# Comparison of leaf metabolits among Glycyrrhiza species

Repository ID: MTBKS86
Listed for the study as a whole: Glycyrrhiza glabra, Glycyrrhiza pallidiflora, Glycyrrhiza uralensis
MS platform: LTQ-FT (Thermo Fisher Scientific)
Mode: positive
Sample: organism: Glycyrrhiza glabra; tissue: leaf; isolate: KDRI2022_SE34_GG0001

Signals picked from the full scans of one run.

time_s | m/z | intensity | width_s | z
2440 | 529.301 | 1.6e5 | 21 | 1
2440 | 564.317 | 1.6e5 | 9 | 1
2440 | 511.290 | 1.5e5 | 7 | 1
2442 | 564.338 | 1.0e6 | 9 | 1
2442 | 569.294 | 7.6e5 | 10 | 1
2444 | 843.454 | 1.6e5 | 7 | 1
2445 | 315.160 | 1.3e6 | 6 | 1
2445 | 913.517 | 2.8e5 | 11 | 1
2445 | 315.163 | 1.8e5 | 11 | 1
2447 | 315.152 | 3.8e5 | 10 | 1
2447 | 316.163 | 3.7e5 | 8 | 1
2447 | 653.311 | 2.9e5 | 7 | 1
2448 | 315.159 | 1.8e6 | 5 | 1
2449 | 551.283 | 3.1e5 | 10 | 1
2449 | 301.071 | 2.2e5 | 5 | -
2449 | 587.228 | 1.5e5 | 10 | 1
2451 | 315.160 | 9.7e5 | 6 | -
2455 | 301.071 | 2.7e5 | 10 | 1
2456 | 376.038 | 1.7e5 | 8 | 1
2456 | 1123.680 | 1.6e5 | 22 | -
2459 | 355.117 | 5.3e5 | 4 | -
2463 | 355.118 | 2.0e6 | 11 | 1
2463 | 355.109 | 4.5e5 | 11 | 1
2463 | 356.121 | 3.8e5 | 10 | 1
2463 | 371.186 | 1.8e5 | 10 | 1
2464 | 356.120 | 3.4e5 | 5 | 1
2465 | 371.186 | 1.7e5 | 7 | 1
2470 | 573.197 | 1.6e5 | 8 | 1
2472 | 376.038 | 2.1e5 | 18 | -
2472 | 378.035 | 1.7e5 | 45 | -
2474 | 301.064 | 3.1e5 | 9 | 1
2474 | 302.074 | 2.7e5 | 9 | 1
2476 | 301.071 | 1.1e6 | 11 | 1
2476 | 1069.559 | 1.0e6 | 18 | 1
2476 | 365.212 | 9.6e5 | 6 | 1
2477 | 395.222 | 2.5e5 | 5 | 1
2478 | 383.222 | 2.7e6 | 10 | 1
2478 | 365.211 | 1.2e6 | 10 | 1
2478 | 383.212 | 5.0e5 | 12 | 1
2478 | 383.227 | 3.5e5 | 12 | -
2478 | 365.202 | 2.4e5 | 12 | 1
2478 | 309.149 | 2.1e5 | 6 | 1
2482 | 309.149 | 2.0e5 | 9 | 1
2482 | 400.248 | 1.5e5 | 16 | 1
2485 | 384.227 | 3.5e5 | 5 | -
2489 | 357.133 | 1.0e6 | 7 | 1
2489 | 357.125 | 2.7e5 | 8 | 1
2489 | 358.137 | 2.4e5 | 8 | 1
2489 | 357.130 | 1.5e5 | 8 | 1
2491 | 357.134 | 4.9e5 | 6 | 1
2501 | 357.170 | 1.6e6 | 11 | 1
2501 | 374.196 | 6.8e5 | 14 | 1
2501 | 730.360 | 4.4e5 | 11 | 1
2501 | 357.161 | 3.9e5 | 11 | 1
2501 | 357.166 | 2.0e5 | 11 | 1
2503 | 376.038 | 1.6e5 | 32 | 1
2508 | 355.118 | 1.7e5 | 9 | 1
2513 | 299.164 | 4.5e5 | 9 | -
2514 | 413.233 | 2.2e5 | 8 | 1
2514 | 430.259 | 2.1e5 | 8 | 1
2515 | 395.222 | 3.0e5 | 10 | 1
2515 | 357.133 | 1.7e5 | 14 | 1
2517 | 353.102 | 6.4e5 | 12 | 1
2517 | 354.106 | 1.5e5 | 12 | 1
2522 | 416.207 | 3.1e5 | 9 | -
2522 | 383.222 | 1.5e5 | 10 | -
2524 | 1039.549 | 5.5e5 | 10 | 1
2524 | 677.375 | 3.7e5 | 10 | 1
2527 | 694.402 | 5.9e5 | 12 | 1
2527 | 429.227 | 2.0e5 | 8 | -
2528 | 330.178 | 6.7e5 | 10 | 1
2528 | 699.357 | 6.4e5 | 11 | 1
2528 | 699.325 | 1.5e5 | 11 | 1
2530 | 273.112 | 4.2e5 | 6 | -
2530 | 359.149 | 3.3e5 | 9 | 1
2532 | 329.175 | 3.1e6 | 11 | 1
2532 | 329.168 | 7.2e5 | 11 | 1
2532 | 681.343 | 6.5e5 | 9 | 1
2532 | 329.172 | 5.4e5 | 11 | 1
2532 | 698.370 | 2.4e5 | 10 | 1
2533 | 273.113 | 3.7e5 | 8 | -
2533 | 315.159 | 2.2e5 | 13 | 1
2534 | 330.178 | 6.9e5 | 10 | 1
2536 | 259.097 | 4.4e5 | 8 | 1
2536 | 259.092 | 1.5e5 | 11 | 1
2537 | 399.144 | 4.3e5 | 9 | 1
2541 | 399.217 | 2.0e5 | 9 | 1
2541 | 383.113 | 1.8e5 | 13 | 1
2542 | 421.162 | 4.3e5 | 8 | 1
2542 | 416.207 | 4.1e5 | 8 | 1
2542 | 609.281 | 2.1e5 | 21 | 1
2546 | 1123.679 | 1.6e5 | 16 | 1
2546 | 376.038 | 1.4e5 | 10 | -
2549 | 379.191 | 2.1e5 | 11 | 1
2550 | 355.117 | 1.4e6 | 5 | 1
2553 | 355.118 | 2.2e6 | 11 | 1
2553 | 355.109 | 5.3e5 | 11 | 1
2557 | 425.196 | 2.2e6 | 10 | 1
2557 | 407.185 | 6.1e5 | 10 | 1
2557 | 425.184 | 5.0e5 | 10 | 1
2557 | 357.125 | 3.4e5 | 12 | 1
2557 | 425.191 | 3.3e5 | 10 | 1
2559 | 357.133 | 1.3e6 | 12 | 1
2559 | 358.137 | 2.6e5 | 12 | 1
2559 | 357.130 | 1.8e5 | 12 | 1
2560 | 299.091 | 1.9e5 | 12 | 1
2563 | 257.076 | 4.0e5 | 7 | -
2565 | 381.196 | 1.5e5 | 9 | 1
2566 | 381.206 | 6.3e5 | 9 | 1
2568 | 463.209 | 4.5e5 | 12 | 1
2568 | 329.175 | 1.8e5 | 13 | 1
2568 | 458.254 | 1.6e5 | 13 | 1
2570 | 258.080 | 2.5e5 | 10 | 1
2571 | 257.081 | 3.7e6 | 13 | 1
2571 | 257.076 | 1.6e6 | 10 | 1
2571 | 257.078 | 1.0e6 | 14 | 1
2571 | 298.107 | 1.6e5 | 14 | 1
2575 | 435.178 | 1.7e5 | 14 | 1
2576 | 397.128 | 4.3e5 | 9 | 1
2577 | 257.081 | 2.0e6 | 5 | 1
2577 | 258.085 | 3.1e5 | 5 | -
2580 | 257.082 | 9.0e5 | 5 | 1
2581 | 448.218 | 1.8e5 | 25 | 1
2584 | 341.138 | 1.5e6 | 10 | 1
2584 | 442.259 | 1.4e6 | 16 | 1
2584 | 813.438 | 1.0e6 | 8 | 1
2584 | 849.459 | 8.2e5 | 7 | 1
2584 | 407.222 | 8.1e5 | 10 | 1
2584 | 765.364 | 5.1e5 | 8 | 1
2584 | 342.142 | 4.3e5 | 9 | 1
2584 | 341.130 | 4.1e5 | 9 | 1
2584 | 813.393 | 2.9e5 | 8 | 1
2584 | 351.159 | 2.8e5 | 9 | 1
2584 | 813.422 | 2.7e5 | 8 | 1
2584 | 341.135 | 2.6e5 | 10 | 1
2584 | 442.246 | 2.6e5 | 16 | 1
2584 | 757.375 | 2.3e5 | 8 | 1
2584 | 849.411 | 2.1e5 | 8 | 1
2584 | 866.485 | 1.9e5 | 13 | 1
2584 | 849.441 | 1.7e5 | 8 | 1
2584 | 407.210 | 1.5e5 | 10 | 1
2586 | 853.454 | 1.9e5 | 10 | 1
2589 | 271.060 | 3.1e5 | 9 | 1
2589 | 679.291 | 2.8e5 | 9 | 1
2590 | 255.065 | 4.8e5 | 9 | 1
2590 | 421.162 | 2.9e5 | 8 | 1
2590 | 255.061 | 1.6e5 | 9 | 1
2592 | 447.214 | 5.6e5 | 25 | -
2592 | 355.118 | 3.5e5 | 9 | 1
2597 | 285.070 | 3.8e5 | 15 | 1
2597 | 413.232 | 2.6e5 | 8 | 1
2597 | 430.259 | 2.2e5 | 11 | -
2597 | 285.074 | 1.9e5 | 15 | 1
2598 | 285.076 | 1.3e6 | 13 | 1
2606 | 371.149 | 6.2e5 | 8 | 1
2606 | 1123.679 | 1.5e5 | 32 | 1
2607 | 285.077 | 2.6e5 | 5 | -
2609 | 343.155 | 5.5e5 | 5 | 1
2611 | 343.154 | 6.4e5 | 11 | 1
2611 | 774.465 | 1.4e5 | 12 | 1
2613 | 779.420 | 1.8e5 | 14 | 1
2614 | 442.259 | 1.8e5 | 13 | -
2617 | 425.233 | 4.1e5 | 10 | 1
2617 | 365.211 | 3.8e5 | 6 | 1
2617 | 342.142 | 3.7e5 | 13 | -
2618 | 341.131 | 3.8e5 | 12 | 1
2618 | 341.135 | 2.5e5 | 13 | 1
2621 | 341.138 | 1.5e6 | 13 | 1
2621 | 395.222 | 2.4e5 | 6 | 1
2622 | 315.087 | 1.1e6 | 10 | 1
2622 | 315.080 | 2.3e5 | 10 | 1
2624 | 421.162 | 1.8e5 | 4 | 1
2626 | 488.265 | 1.4e5 | 8 | 1
2627 | 416.207 | 4.2e5 | 8 | 1
2627 | 421.162 | 2.6e5 | 5 | 1
2627 | 429.298 | 2.2e5 | 6 | 1
2632 | 371.185 | 3.0e5 | 4 | 1
2634 | 388.212 | 4.3e5 | 16 | -
2635 | 393.206 | 7.5e5 | 12 | 1
2635 | 327.159 | 4.8e5 | 12 | 1
2635 | 383.212 | 2.7e5 | 12 | 1
2635 | 343.154 | 1.5e5 | 8 | 1
2635 | 393.196 | 1.5e5 | 12 | 1
2636 | 383.222 | 1.5e6 | 12 | 1
2642 | 423.180 | 3.2e5 | 5 | 1
2643 | 371.149 | 9.3e5 | 9 | 1
2644 | 371.140 | 1.9e5 | 9 | 1
2647 | 425.196 | 4.8e5 | 9 | 1
2652 | 383.222 | 8.3e5 | 8 | 1
2654 | 383.212 | 1.5e5 | 8 | 1
2659 | 341.138 | 3.3e5 | 12 | 1
2660 | 383.223 | 1.4e5 | 9 | -
2663 | 339.120 | 1.6e5 | 12 | 1
2664 | 339.123 | 1.1e6 | 13 | 1
2664 | 339.115 | 2.9e5 | 12 | 1
2666 | 283.060 | 2.0e5 | 9 | 1
2666 | 423.217 | 1.8e5 | 9 | 1
2667 | 388.212 | 2.9e5 | 5 | 1
2671 | 339.124 | 2.7e5 | 5 | 1
2675 | 423.181 | 5.7e5 | 9 | 1
